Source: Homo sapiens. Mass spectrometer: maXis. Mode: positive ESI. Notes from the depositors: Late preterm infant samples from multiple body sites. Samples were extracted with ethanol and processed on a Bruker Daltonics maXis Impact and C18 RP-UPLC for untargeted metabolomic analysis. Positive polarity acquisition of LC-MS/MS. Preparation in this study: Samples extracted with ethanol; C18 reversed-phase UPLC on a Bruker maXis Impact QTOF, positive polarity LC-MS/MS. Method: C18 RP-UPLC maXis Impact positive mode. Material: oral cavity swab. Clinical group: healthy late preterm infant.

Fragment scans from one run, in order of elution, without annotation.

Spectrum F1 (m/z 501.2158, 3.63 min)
* mz 107.0515 | RelativeIntensity 0.09
* mz 137.0976 | RelativeIntensity 0.08
* mz 154.1254 | RelativeIntensity 0.26
* mz 172.1354 | RelativeIntensity 0.18
* mz 197.1322 | RelativeIntensity 0.07
* mz 268.0987 | RelativeIntensity 0.07
* mz 283.1597 | RelativeIntensity 0.09
* mz 291.1227 | RelativeIntensity 0.07
* mz 303.0932 | RelativeIntensity 0.07
* mz 501.2151 | RelativeIntensity 1.00

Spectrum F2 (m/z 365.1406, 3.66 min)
* mz 105.0345 | RelativeIntensity 0.15
* mz 107.0504 | RelativeIntensity 0.32
* mz 167.0733 | RelativeIntensity 0.11
* mz 215.0285 | RelativeIntensity 0.15
* mz 247.0657 | RelativeIntensity 0.11
* mz 265.0788 | RelativeIntensity 0.24
* mz 289.0788 | RelativeIntensity 0.22
* mz 349.2024 | RelativeIntensity 0.19
* mz 363.1810 | RelativeIntensity 0.23
* mz 365.1392 | RelativeIntensity 1.00

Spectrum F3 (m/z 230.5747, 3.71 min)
* mz 95.0514 | RelativeIntensity 0.12
* mz 105.0360 | RelativeIntensity 0.95
* mz 106.0389 | RelativeIntensity 0.09
* mz 149.0619 | RelativeIntensity 0.43
* mz 160.9931 | RelativeIntensity 0.19
* mz 163.0294 | RelativeIntensity 0.08
* mz 179.0042 | RelativeIntensity 0.36
* mz 197.0148 | RelativeIntensity 0.73
* mz 215.0254 | RelativeIntensity 1.00
* mz 216.0282 | RelativeIntensity 0.08

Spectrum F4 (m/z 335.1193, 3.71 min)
* mz 105.0356 | RelativeIntensity 0.92
* mz 149.0619 | RelativeIntensity 0.19
* mz 163.0299 | RelativeIntensity 0.22
* mz 179.0038 | RelativeIntensity 0.23
* mz 181.0406 | RelativeIntensity 0.15
* mz 197.0147 | RelativeIntensity 0.40
* mz 215.0252 | RelativeIntensity 0.61
* mz 230.0732 | RelativeIntensity 1.00
* mz 267.0574 | RelativeIntensity 0.37
* mz 285.0682 | RelativeIntensity 0.52

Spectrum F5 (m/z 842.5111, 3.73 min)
* mz 199.1827 | RelativeIntensity 0.31
* mz 227.1783 | RelativeIntensity 0.63
* mz 243.1118 | RelativeIntensity 0.46
* mz 356.1977 | RelativeIntensity 0.29
* mz 372.1561 | RelativeIntensity 0.27
* mz 454.3086 | RelativeIntensity 0.26
* mz 503.2535 | RelativeIntensity 0.31
* mz 582.3697 | RelativeIntensity 0.28
* mz 711.4160 | RelativeIntensity 0.28
* mz 842.5109 | RelativeIntensity 1.00

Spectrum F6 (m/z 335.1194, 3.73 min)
* mz 105.0355 | RelativeIntensity 1.00
* mz 149.0617 | RelativeIntensity 0.29
* mz 163.0300 | RelativeIntensity 0.22
* mz 179.0043 | RelativeIntensity 0.25
* mz 181.0408 | RelativeIntensity 0.20
* mz 197.0146 | RelativeIntensity 0.43
* mz 215.0253 | RelativeIntensity 0.71
* mz 230.0732 | RelativeIntensity 1.00
* mz 267.0574 | RelativeIntensity 0.35
* mz 285.0686 | RelativeIntensity 0.60

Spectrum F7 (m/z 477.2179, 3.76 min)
* mz 199.0772 | RelativeIntensity 0.15
* mz 211.0777 | RelativeIntensity 0.23
* mz 223.0784 | RelativeIntensity 0.32
* mz 237.0932 | RelativeIntensity 0.40
* mz 251.1096 | RelativeIntensity 0.17
* mz 261.1304 | RelativeIntensity 0.17
* mz 279.1411 | RelativeIntensity 1.00
* mz 280.1451 | RelativeIntensity 0.21
* mz 297.1519 | RelativeIntensity 0.94
* mz 298.1552 | RelativeIntensity 0.23

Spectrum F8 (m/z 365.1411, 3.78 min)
* mz 105.0350 | RelativeIntensity 0.27
* mz 149.0611 | RelativeIntensity 0.19
* mz 163.0315 | RelativeIntensity 0.19
* mz 195.0700 | RelativeIntensity 0.21
* mz 215.0236 | RelativeIntensity 0.43
* mz 251.1281 | RelativeIntensity 0.60
* mz 285.0711 | RelativeIntensity 0.25
* mz 349.2071 | RelativeIntensity 0.62
* mz 363.1819 | RelativeIntensity 0.31
* mz 365.1454 | RelativeIntensity 1.00

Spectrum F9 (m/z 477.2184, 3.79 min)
* mz 211.0775 | RelativeIntensity 0.24
* mz 223.0788 | RelativeIntensity 0.27
* mz 233.0819 | RelativeIntensity 0.38
* mz 237.0939 | RelativeIntensity 0.31
* mz 265.1451 | RelativeIntensity 0.32
* mz 267.1237 | RelativeIntensity 0.66
* mz 267.1593 | RelativeIntensity 0.20
* mz 279.1414 | RelativeIntensity 1.00
* mz 280.1452 | RelativeIntensity 0.15
* mz 297.1522 | RelativeIntensity 0.80

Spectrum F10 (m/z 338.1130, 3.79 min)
* mz 105.0361 | RelativeIntensity 0.55
* mz 109.0677 | RelativeIntensity 0.25
* mz 179.0033 | RelativeIntensity 0.30
* mz 186.0664 | RelativeIntensity 0.25
* mz 197.0140 | RelativeIntensity 0.46
* mz 215.0253 | RelativeIntensity 1.00
* mz 231.1005 | RelativeIntensity 0.30
* mz 285.0695 | RelativeIntensity 0.34
* mz 336.1942 | RelativeIntensity 0.50
* mz 338.1131 | RelativeIntensity 0.54

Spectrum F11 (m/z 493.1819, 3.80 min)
* mz 151.0409 | RelativeIntensity 0.31
* mz 263.0826 | RelativeIntensity 0.15
* mz 279.1407 | RelativeIntensity 0.17
* mz 283.0883 | RelativeIntensity 0.20
* mz 283.1547 | RelativeIntensity 0.13
* mz 285.0677 | RelativeIntensity 0.19
* mz 297.1513 | RelativeIntensity 0.11
* mz 301.0986 | RelativeIntensity 1.00
* mz 302.1027 | RelativeIntensity 0.12
* mz 319.1100 | RelativeIntensity 0.36

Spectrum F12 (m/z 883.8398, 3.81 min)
* mz 183.1514 | RelativeIntensity 0.61
* mz 199.1826 | RelativeIntensity 0.67
* mz 205.1206 | RelativeIntensity 0.85
* mz 227.1780 | RelativeIntensity 0.64
* mz 280.1688 | RelativeIntensity 0.86
* mz 572.3399 | RelativeIntensity 1.00
* mz 572.8409 | RelativeIntensity 0.68
* mz 589.3308 | RelativeIntensity 0.67
* mz 729.4156 | RelativeIntensity 0.68
* mz 862.4922 | RelativeIntensity 0.84

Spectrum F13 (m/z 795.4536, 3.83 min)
* mz 198.1261 | RelativeIntensity 0.16
* mz 226.1213 | RelativeIntensity 0.72
* mz 327.1699 | RelativeIntensity 0.25
* mz 440.2582 | RelativeIntensity 0.16
* mz 458.2680 | RelativeIntensity 1.00
* mz 459.2705 | RelativeIntensity 0.24
* mz 470.2496 | RelativeIntensity 0.11
* mz 598.3080 | RelativeIntensity 0.20
* mz 697.3808 | RelativeIntensity 0.49
* mz 698.3873 | RelativeIntensity 0.17

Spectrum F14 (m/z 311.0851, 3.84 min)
* mz 92.0517 | RelativeIntensity 0.18
* mz 108.0463 | RelativeIntensity 0.34
* mz 154.0634 | RelativeIntensity 0.10
* mz 155.0706 | RelativeIntensity 0.08
* mz 156.0137 | RelativeIntensity 0.40
* mz 156.0790 | RelativeIntensity 1.00
* mz 173.0607 | RelativeIntensity 0.07
* mz 218.0260 | RelativeIntensity 0.07
* mz 245.1061 | RelativeIntensity 0.12
* mz 311.0852 | RelativeIntensity 0.19

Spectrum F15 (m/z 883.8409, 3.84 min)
* mz 169.1359 | RelativeIntensity 0.62
* mz 183.1513 | RelativeIntensity 0.63
* mz 199.1828 | RelativeIntensity 0.67
* mz 205.1207 | RelativeIntensity 0.98
* mz 280.1692 | RelativeIntensity 0.84
* mz 572.3389 | RelativeIntensity 1.00
* mz 572.8406 | RelativeIntensity 0.65
* mz 589.3317 | RelativeIntensity 0.71
* mz 729.4144 | RelativeIntensity 0.73
* mz 862.4922 | RelativeIntensity 0.84

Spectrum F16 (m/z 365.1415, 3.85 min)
* mz 179.0045 | RelativeIntensity 0.13
* mz 197.0139 | RelativeIntensity 0.41
* mz 215.0260 | RelativeIntensity 0.42
* mz 251.1294 | RelativeIntensity 1.00
* mz 267.0562 | RelativeIntensity 0.14
* mz 293.1447 | RelativeIntensity 0.14
* mz 309.1739 | RelativeIntensity 0.14
* mz 349.2021 | RelativeIntensity 0.31
* mz 363.1829 | RelativeIntensity 0.15
* mz 365.1398 | RelativeIntensity 0.75

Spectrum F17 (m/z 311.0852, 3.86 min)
* mz 92.0518 | RelativeIntensity 0.24
* mz 108.0464 | RelativeIntensity 0.38
* mz 154.0634 | RelativeIntensity 0.11
* mz 155.0708 | RelativeIntensity 0.08
* mz 156.0137 | RelativeIntensity 0.40
* mz 156.0791 | RelativeIntensity 1.00
* mz 173.0604 | RelativeIntensity 0.07
* mz 218.0261 | RelativeIntensity 0.07
* mz 245.1064 | RelativeIntensity 0.11
* mz 311.0852 | RelativeIntensity 0.18

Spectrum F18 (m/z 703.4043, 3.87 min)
* mz 166.0556 | RelativeIntensity 0.64
* mz 169.0998 | RelativeIntensity 0.56
* mz 226.1218 | RelativeIntensity 0.51
* mz 227.1058 | RelativeIntensity 0.47
* mz 268.1697 | RelativeIntensity 0.92
* mz 279.1407 | RelativeIntensity 0.57
* mz 367.2387 | RelativeIntensity 0.88
* mz 480.3253 | RelativeIntensity 0.47
* mz 505.2399 | RelativeIntensity 1.00
* mz 676.4517 | RelativeIntensity 0.38

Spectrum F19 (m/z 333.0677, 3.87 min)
* mz 105.0353 | RelativeIntensity 0.31
* mz 149.0620 | RelativeIntensity 1.00
* mz 150.0652 | RelativeIntensity 0.10
* mz 215.0269 | RelativeIntensity 0.08

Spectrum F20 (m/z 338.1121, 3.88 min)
* mz 105.0381 | RelativeIntensity 0.18
* mz 135.0826 | RelativeIntensity 0.14
* mz 165.0901 | RelativeIntensity 0.15
* mz 179.0033 | RelativeIntensity 0.24
* mz 197.0161 | RelativeIntensity 0.60
* mz 215.0265 | RelativeIntensity 1.00
* mz 285.0690 | RelativeIntensity 0.22
* mz 335.1881 | RelativeIntensity 0.27
* mz 336.1911 | RelativeIntensity 0.95
* mz 338.1140 | RelativeIntensity 0.51

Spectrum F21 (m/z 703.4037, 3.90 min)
* mz 166.0554 | RelativeIntensity 0.51
* mz 169.0999 | RelativeIntensity 0.51
* mz 226.1208 | RelativeIntensity 0.51
* mz 227.1044 | RelativeIntensity 0.60
* mz 268.1671 | RelativeIntensity 0.79
* mz 279.1413 | RelativeIntensity 0.49
* mz 365.1454 | RelativeIntensity 0.27
* mz 367.2383 | RelativeIntensity 0.89
* mz 480.3276 | RelativeIntensity 0.63
* mz 505.2404 | RelativeIntensity 1.00

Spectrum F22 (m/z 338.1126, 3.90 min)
* mz 105.0351 | RelativeIntensity 0.18
* mz 149.0608 | RelativeIntensity 0.21
* mz 160.9904 | RelativeIntensity 0.21
* mz 179.0048 | RelativeIntensity 0.34
* mz 197.0141 | RelativeIntensity 1.00
* mz 215.0264 | RelativeIntensity 0.93
* mz 285.0696 | RelativeIntensity 0.34
* mz 335.1860 | RelativeIntensity 0.31
* mz 336.1900 | RelativeIntensity 0.80
* mz 338.1154 | RelativeIntensity 0.65

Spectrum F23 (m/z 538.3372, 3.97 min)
* mz 89.0624 | RelativeIntensity 0.93
* mz 102.0709 | RelativeIntensity 0.35
* mz 124.0829 | RelativeIntensity 0.26
* mz 133.0876 | RelativeIntensity 1.00
* mz 177.1145 | RelativeIntensity 0.39
* mz 277.0974 | RelativeIntensity 0.19
* mz 337.1106 | RelativeIntensity 0.44
* mz 535.2991 | RelativeIntensity 0.35
* mz 535.7956 | RelativeIntensity 0.24
* mz 536.2988 | RelativeIntensity 0.23

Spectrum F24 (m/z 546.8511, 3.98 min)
* mz 89.0626 | RelativeIntensity 0.16
* mz 124.0833 | RelativeIntensity 0.04
* mz 133.0880 | RelativeIntensity 0.24
* mz 177.1143 | RelativeIntensity 0.09
* mz 233.0818 | RelativeIntensity 0.16
* mz 337.1092 | RelativeIntensity 1.00
* mz 338.1134 | RelativeIntensity 0.19

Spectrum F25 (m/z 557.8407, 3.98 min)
* mz 89.0621 | RelativeIntensity 0.55
* mz 133.0881 | RelativeIntensity 1.00
* mz 144.0794 | RelativeIntensity 0.43
* mz 166.0916 | RelativeIntensity 0.28
* mz 177.1145 | RelativeIntensity 0.61
* mz 221.1393 | RelativeIntensity 0.20
* mz 241.0782 | RelativeIntensity 0.19
* mz 259.0878 | RelativeIntensity 0.37
* mz 277.1006 | RelativeIntensity 0.65
* mz 555.1998 | RelativeIntensity 0.32

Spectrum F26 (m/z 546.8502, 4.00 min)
* mz 133.0885 | RelativeIntensity 0.10
* mz 233.0822 | RelativeIntensity 0.15
* mz 337.1095 | RelativeIntensity 1.00
* mz 338.1136 | RelativeIntensity 0.21
* mz 339.1138 | RelativeIntensity 0.04

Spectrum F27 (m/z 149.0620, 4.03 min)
* mz 77.0419 | RelativeIntensity 0.21
* mz 95.0516 | RelativeIntensity 0.32
* mz 105.0379 | RelativeIntensity 1.00
* mz 106.0403 | RelativeIntensity 0.08
* mz 149.0624 | RelativeIntensity 0.17

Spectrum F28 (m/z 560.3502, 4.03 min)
* mz 89.0629 | RelativeIntensity 0.48
* mz 102.0695 | RelativeIntensity 0.25
* mz 124.0841 | RelativeIntensity 0.24
* mz 133.0883 | RelativeIntensity 1.00
* mz 149.0621 | RelativeIntensity 0.16
* mz 177.1154 | RelativeIntensity 0.37
* mz 233.0825 | RelativeIntensity 0.17
* mz 249.1496 | RelativeIntensity 0.21
* mz 337.1104 | RelativeIntensity 0.82
* mz 349.1694 | RelativeIntensity 0.18

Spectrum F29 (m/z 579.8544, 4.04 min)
* mz 80.0577 | RelativeIntensity 0.11
* mz 89.0626 | RelativeIntensity 0.56
* mz 102.0701 | RelativeIntensity 0.12
* mz 124.0824 | RelativeIntensity 0.17
* mz 133.0879 | RelativeIntensity 1.00
* mz 144.0791 | RelativeIntensity 0.12
* mz 155.1040 | RelativeIntensity 0.10
* mz 177.1146 | RelativeIntensity 0.27
* mz 267.1617 | RelativeIntensity 0.21
* mz 337.1110 | RelativeIntensity 0.23

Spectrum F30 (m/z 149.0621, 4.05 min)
* mz 77.0415 | RelativeIntensity 0.32
* mz 95.0512 | RelativeIntensity 0.41
* mz 105.0376 | RelativeIntensity 1.00
* mz 106.0400 | RelativeIntensity 0.10
* mz 149.0623 | RelativeIntensity 0.17

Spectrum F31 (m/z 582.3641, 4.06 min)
* mz 80.0571 | RelativeIntensity 0.16
* mz 87.0473 | RelativeIntensity 0.15
* mz 89.0621 | RelativeIntensity 0.66
* mz 102.0703 | RelativeIntensity 0.30
* mz 124.0826 | RelativeIntensity 0.19
* mz 133.0880 | RelativeIntensity 1.00
* mz 177.1153 | RelativeIntensity 0.36
* mz 267.1604 | RelativeIntensity 0.36
* mz 337.1080 | RelativeIntensity 0.23
* mz 579.3288 | RelativeIntensity 0.15

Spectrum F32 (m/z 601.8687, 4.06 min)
* mz 89.0621 | RelativeIntensity 0.60
* mz 102.0702 | RelativeIntensity 0.11
* mz 133.0883 | RelativeIntensity 1.00
* mz 144.0803 | RelativeIntensity 0.44
* mz 166.0924 | RelativeIntensity 0.22
* mz 177.1148 | RelativeIntensity 0.60
* mz 188.1053 | RelativeIntensity 0.17
* mz 221.1408 | RelativeIntensity 0.17
* mz 337.1119 | RelativeIntensity 0.10
* mz 407.0628 | RelativeIntensity 0.12

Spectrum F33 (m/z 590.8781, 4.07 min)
* mz 89.0624 | RelativeIntensity 0.67
* mz 107.0514 | RelativeIntensity 0.28
* mz 124.0839 | RelativeIntensity 0.20
* mz 133.0889 | RelativeIntensity 1.00
* mz 144.0786 | RelativeIntensity 0.13
* mz 155.1019 | RelativeIntensity 0.14
* mz 177.1144 | RelativeIntensity 0.51
* mz 307.1757 | RelativeIntensity 0.33
* mz 337.1115 | RelativeIntensity 0.15
* mz 349.1869 | RelativeIntensity 0.13

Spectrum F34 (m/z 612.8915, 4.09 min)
* mz 89.0622 | RelativeIntensity 0.67
* mz 107.0515 | RelativeIntensity 0.16
* mz 133.0882 | RelativeIntensity 1.00
* mz 144.0801 | RelativeIntensity 0.15
* mz 155.1037 | RelativeIntensity 0.13
* mz 177.1152 | RelativeIntensity 0.55
* mz 221.1416 | RelativeIntensity 0.14
* mz 281.1572 | RelativeIntensity 0.17
* mz 283.1732 | RelativeIntensity 0.19
* mz 611.3411 | RelativeIntensity 0.15

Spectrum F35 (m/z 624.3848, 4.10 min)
* mz 477.9976 | RelativeIntensity 0.04
* mz 540.0154 | RelativeIntensity 0.11
* mz 622.0403 | RelativeIntensity 1.00

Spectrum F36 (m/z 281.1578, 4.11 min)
* mz 107.0514 | RelativeIntensity 0.57
* mz 165.0729 | RelativeIntensity 0.08
* mz 183.0833 | RelativeIntensity 0.15
* mz 193.0687 | RelativeIntensity 0.08
* mz 197.0627 | RelativeIntensity 0.36
* mz 199.0780 | RelativeIntensity 0.15
* mz 207.0833 | RelativeIntensity 0.07
* mz 211.0794 | RelativeIntensity 1.00
* mz 212.0831 | RelativeIntensity 0.14
* mz 225.0946 | RelativeIntensity 0.28

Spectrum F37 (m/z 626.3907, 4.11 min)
* mz 89.0626 | RelativeIntensity 0.10
* mz 124.0836 | RelativeIntensity 0.05
* mz 133.0885 | RelativeIntensity 0.17
* mz 177.1159 | RelativeIntensity 0.06
* mz 541.0211 | RelativeIntensity 0.10
* mz 622.0415 | RelativeIntensity 0.04
* mz 623.0452 | RelativeIntensity 1.00
* mz 624.0455 | RelativeIntensity 0.25

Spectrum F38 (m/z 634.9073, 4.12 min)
* mz 87.0456 | RelativeIntensity 0.10
* mz 89.0629 | RelativeIntensity 0.48
* mz 102.0704 | RelativeIntensity 0.12
* mz 124.0834 | RelativeIntensity 0.18
* mz 133.0882 | RelativeIntensity 1.00
* mz 144.0792 | RelativeIntensity 0.15
* mz 146.0970 | RelativeIntensity 0.09
* mz 166.0938 | RelativeIntensity 0.12
* mz 177.1154 | RelativeIntensity 0.46
* mz 221.1430 | RelativeIntensity 0.16

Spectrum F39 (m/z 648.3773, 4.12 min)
* mz 89.0625 | RelativeIntensity 0.12
* mz 133.0887 | RelativeIntensity 0.21
* mz 144.0799 | RelativeIntensity 0.11
* mz 166.0933 | RelativeIntensity 0.07
* mz 177.1152 | RelativeIntensity 0.09
* mz 337.1112 | RelativeIntensity 1.00
* mz 338.1136 | RelativeIntensity 0.13
* mz 645.3666 | RelativeIntensity 0.13
* mz 645.8701 | RelativeIntensity 0.09
* mz 648.3760 | RelativeIntensity 0.96

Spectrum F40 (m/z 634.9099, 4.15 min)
* mz 89.0611 | RelativeIntensity 0.42
* mz 124.0846 | RelativeIntensity 0.23
* mz 133.0894 | RelativeIntensity 1.00
* mz 155.1006 | RelativeIntensity 0.14
* mz 177.1154 | RelativeIntensity 0.47
* mz 221.1384 | RelativeIntensity 0.13
* mz 319.1574 | RelativeIntensity 0.14
* mz 323.1887 | RelativeIntensity 0.18
* mz 337.1104 | RelativeIntensity 0.29
* mz 407.2111 | RelativeIntensity 0.17

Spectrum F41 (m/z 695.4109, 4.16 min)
* mz 169.1009 | RelativeIntensity 0.37
* mz 226.1229 | RelativeIntensity 0.45
* mz 227.1064 | RelativeIntensity 0.63
* mz 268.1706 | RelativeIntensity 0.63
* mz 367.2417 | RelativeIntensity 0.50
* mz 480.3276 | RelativeIntensity 0.34
* mz 489.2497 | RelativeIntensity 0.34
* mz 692.4052 | RelativeIntensity 1.00
* mz 692.9097 | RelativeIntensity 0.63
* mz 693.4086 | RelativeIntensity 0.30

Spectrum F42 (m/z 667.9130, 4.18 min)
* mz 89.0625 | RelativeIntensity 0.56
* mz 102.0713 | RelativeIntensity 0.13
* mz 124.0831 | RelativeIntensity 0.23
* mz 133.0891 | RelativeIntensity 1.00
* mz 144.0797 | RelativeIntensity 0.11
* mz 146.0965 | RelativeIntensity 0.09
* mz 155.1027 | RelativeIntensity 0.12
* mz 177.1150 | RelativeIntensity 0.47
* mz 221.1425 | RelativeIntensity 0.10
* mz 351.2212 | RelativeIntensity 0.10

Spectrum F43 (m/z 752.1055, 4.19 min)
* mz 70.0684 | RelativeIntensity 0.35
* mz 129.1045 | RelativeIntensity 0.42
* mz 169.1364 | RelativeIntensity 0.45
* mz 197.1309 | RelativeIntensity 0.42
* mz 217.1366 | RelativeIntensity 0.47
* mz 226.1220 | RelativeIntensity 0.73
* mz 226.1578 | RelativeIntensity 0.80
* mz 456.2722 | RelativeIntensity 0.38
* mz 507.2313 | RelativeIntensity 0.53
* mz 573.3350 | RelativeIntensity 1.00

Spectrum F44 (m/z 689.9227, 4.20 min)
* mz 89.0620 | RelativeIntensity 0.55
* mz 102.0692 | RelativeIntensity 0.16
* mz 124.0829 | RelativeIntensity 0.14
* mz 133.0880 | RelativeIntensity 1.00
* mz 144.0799 | RelativeIntensity 0.18
* mz 155.1024 | RelativeIntensity 0.10
* mz 166.0914 | RelativeIntensity 0.13
* mz 177.1143 | RelativeIntensity 0.42
* mz 221.1419 | RelativeIntensity 0.09
* mz 375.1836 | RelativeIntensity 0.09

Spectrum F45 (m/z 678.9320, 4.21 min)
* mz 89.0624 | RelativeIntensity 0.08
* mz 124.0816 | RelativeIntensity 0.04
* mz 133.0877 | RelativeIntensity 0.20
* mz 177.1147 | RelativeIntensity 0.12
* mz 337.1093 | RelativeIntensity 0.54
* mz 338.1131 | RelativeIntensity 0.14
* mz 363.1869 | RelativeIntensity 0.05
* mz 365.1411 | RelativeIntensity 1.00
* mz 365.1973 | RelativeIntensity 0.07
* mz 366.1458 | RelativeIntensity 0.20

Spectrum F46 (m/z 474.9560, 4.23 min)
* mz 73.0312 | RelativeIntensity 0.27
* mz 80.0579 | RelativeIntensity 0.17
* mz 87.0467 | RelativeIntensity 0.14
* mz 89.0622 | RelativeIntensity 0.80
* mz 102.0694 | RelativeIntensity 0.27
* mz 124.0840 | RelativeIntensity 0.20
* mz 133.0879 | RelativeIntensity 1.00
* mz 177.1138 | RelativeIntensity 0.35
* mz 247.0900 | RelativeIntensity 0.20
* mz 303.1174 | RelativeIntensity 0.23

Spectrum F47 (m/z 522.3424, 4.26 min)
* mz 130.0516 | RelativeIntensity 0.63
* mz 147.0786 | RelativeIntensity 0.84
* mz 166.0627 | RelativeIntensity 0.25
* mz 183.1513 | RelativeIntensity 0.30
* mz 211.1459 | RelativeIntensity 0.49
* mz 223.1578 | RelativeIntensity 0.27
* mz 251.1533 | RelativeIntensity 1.00
* mz 260.1638 | RelativeIntensity 0.31
* mz 364.2391 | RelativeIntensity 0.72
* mz 376.2003 | RelativeIntensity 0.22

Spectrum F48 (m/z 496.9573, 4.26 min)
* mz 73.0312 | RelativeIntensity 0.15
* mz 80.0560 | RelativeIntensity 0.16
* mz 89.0620 | RelativeIntensity 0.87
* mz 102.0692 | RelativeIntensity 0.19
* mz 124.0830 | RelativeIntensity 0.33
* mz 133.0877 | RelativeIntensity 1.00
* mz 144.0797 | RelativeIntensity 0.16
* mz 146.0968 | RelativeIntensity 0.13
* mz 177.1147 | RelativeIntensity 0.52
* mz 221.1409 | RelativeIntensity 0.17

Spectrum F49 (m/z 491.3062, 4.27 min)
* mz 73.0323 | RelativeIntensity 0.28
* mz 80.0569 | RelativeIntensity 0.29
* mz 87.0457 | RelativeIntensity 0.19
* mz 89.0624 | RelativeIntensity 0.84
* mz 102.0690 | RelativeIntensity 0.35
* mz 124.0826 | RelativeIntensity 0.25
* mz 133.0879 | RelativeIntensity 1.00
* mz 146.0959 | RelativeIntensity 0.15
* mz 177.1139 | RelativeIntensity 0.39
* mz 233.0782 | RelativeIntensity 0.16

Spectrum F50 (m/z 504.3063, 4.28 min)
* mz 73.0309 | RelativeIntensity 0.20
* mz 80.0574 | RelativeIntensity 0.17
* mz 87.0454 | RelativeIntensity 0.17
* mz 89.0618 | RelativeIntensity 1.00
* mz 102.0702 | RelativeIntensity 0.29
* mz 124.0821 | RelativeIntensity 0.13
* mz 133.0876 | RelativeIntensity 0.91
* mz 146.0956 | RelativeIntensity 0.12
* mz 174.0746 | RelativeIntensity 0.11
* mz 177.1145 | RelativeIntensity 0.38

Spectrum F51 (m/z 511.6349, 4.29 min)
* mz 73.0310 | RelativeIntensity 0.18
* mz 80.0576 | RelativeIntensity 0.15
* mz 87.0461 | RelativeIntensity 0.13
* mz 89.0620 | RelativeIntensity 0.73
* mz 102.0695 | RelativeIntensity 0.21
* mz 124.0823 | RelativeIntensity 0.29
* mz 131.0704 | RelativeIntensity 0.10
* mz 133.0875 | RelativeIntensity 1.00
* mz 144.0791 | RelativeIntensity 0.17
* mz 177.1142 | RelativeIntensity 0.52

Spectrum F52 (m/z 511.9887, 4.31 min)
* mz 73.0300 | RelativeIntensity 0.21
* mz 80.0557 | RelativeIntensity 0.19
* mz 89.0620 | RelativeIntensity 0.98
* mz 102.0696 | RelativeIntensity 0.30
* mz 124.0817 | RelativeIntensity 0.36
* mz 133.0872 | RelativeIntensity 1.00
* mz 144.0804 | RelativeIntensity 0.18
* mz 177.1143 | RelativeIntensity 0.45
* mz 509.2758 | RelativeIntensity 0.14
* mz 509.3070 | RelativeIntensity 0.18

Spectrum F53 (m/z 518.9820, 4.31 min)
* mz 73.0311 | RelativeIntensity 0.21
* mz 80.0575 | RelativeIntensity 0.21
* mz 87.0465 | RelativeIntensity 0.15
* mz 89.0620 | RelativeIntensity 0.98
* mz 102.0698 | RelativeIntensity 0.38
* mz 124.0831 | RelativeIntensity 0.29
* mz 133.0878 | RelativeIntensity 1.00
* mz 144.0786 | RelativeIntensity 0.13
* mz 155.1025 | RelativeIntensity 0.10
* mz 177.1136 | RelativeIntensity 0.39

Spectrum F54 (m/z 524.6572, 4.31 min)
* mz 87.0470 | RelativeIntensity 0.12
* mz 89.0620 | RelativeIntensity 0.59
* mz 102.0698 | RelativeIntensity 0.31
* mz 124.0824 | RelativeIntensity 0.27
* mz 133.0874 | RelativeIntensity 1.00
* mz 144.0784 | RelativeIntensity 0.16
* mz 147.0790 | RelativeIntensity 0.16
* mz 177.1136 | RelativeIntensity 0.42
* mz 251.1534 | RelativeIntensity 0.12
* mz 364.2374 | RelativeIntensity 0.13

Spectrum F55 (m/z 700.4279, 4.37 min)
* mz 86.0990 | RelativeIntensity 0.22
* mz 130.0514 | RelativeIntensity 0.43
* mz 147.0776 | RelativeIntensity 1.00
* mz 183.1511 | RelativeIntensity 0.23
* mz 211.1469 | RelativeIntensity 0.23
* mz 260.1626 | RelativeIntensity 0.66
* mz 470.3023 | RelativeIntensity 0.26
* mz 514.3073 | RelativeIntensity 0.27
* mz 579.3315 | RelativeIntensity 0.19
* mz 607.3258 | RelativeIntensity 0.37

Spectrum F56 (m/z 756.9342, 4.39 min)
* mz 171.1142 | RelativeIntensity 0.35
* mz 181.0975 | RelativeIntensity 0.98
* mz 199.1089 | RelativeIntensity 1.00
* mz 226.1565 | RelativeIntensity 0.35
* mz 294.1835 | RelativeIntensity 0.51
* mz 312.1931 | RelativeIntensity 0.31
* mz 357.2514 | RelativeIntensity 0.50
* mz 443.1652 | RelativeIntensity 0.36
* mz 507.2288 | RelativeIntensity 0.34
* mz 756.9415 | RelativeIntensity 0.35

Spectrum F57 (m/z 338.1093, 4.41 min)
* mz 105.0355 | RelativeIntensity 0.29
* mz 147.0818 | RelativeIntensity 0.27
* mz 197.0164 | RelativeIntensity 0.29
* mz 215.0227 | RelativeIntensity 0.51
* mz 285.0652 | RelativeIntensity 0.36
* mz 291.1151 | RelativeIntensity 0.32
* mz 319.1857 | RelativeIntensity 0.27
* mz 335.1803 | RelativeIntensity 0.30
* mz 336.1877 | RelativeIntensity 1.00
* mz 338.1085 | RelativeIntensity 0.74

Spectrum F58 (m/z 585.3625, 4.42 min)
* mz 89.0612 | RelativeIntensity 0.74
* mz 102.0691 | RelativeIntensity 0.19
* mz 124.0829 | RelativeIntensity 0.21
* mz 133.0867 | RelativeIntensity 1.00
* mz 144.0774 | RelativeIntensity 0.22
* mz 177.1117 | RelativeIntensity 0.42
* mz 261.1101 | RelativeIntensity 0.27
* mz 349.1989 | RelativeIntensity 0.34
* mz 558.0250 | RelativeIntensity 0.19
* mz 583.3890 | RelativeIntensity 0.19

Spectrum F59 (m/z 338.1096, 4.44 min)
* mz 93.0717 | RelativeIntensity 0.37
* mz 105.0346 | RelativeIntensity 0.70
* mz 125.0987 | RelativeIntensity 0.38
* mz 150.9845 | RelativeIntensity 0.33
* mz 197.0105 | RelativeIntensity 0.31
* mz 215.0215 | RelativeIntensity 0.94
* mz 319.1910 | RelativeIntensity 0.33
* mz 335.1847 | RelativeIntensity 0.49
* mz 336.1894 | RelativeIntensity 0.87
* mz 338.1113 | RelativeIntensity 1.00

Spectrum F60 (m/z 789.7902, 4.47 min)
* mz 169.1333 | RelativeIntensity 0.54
* mz 197.1290 | RelativeIntensity 0.48
* mz 217.1350 | RelativeIntensity 0.49
* mz 226.1186 | RelativeIntensity 0.58
* mz 226.1552 | RelativeIntensity 0.51
* mz 245.1292 | RelativeIntensity 0.49
* mz 507.2230 | RelativeIntensity 0.69
* mz 512.8074 | RelativeIntensity 0.62
* mz 686.4103 | RelativeIntensity 1.00
* mz 687.4133 | RelativeIntensity 0.35
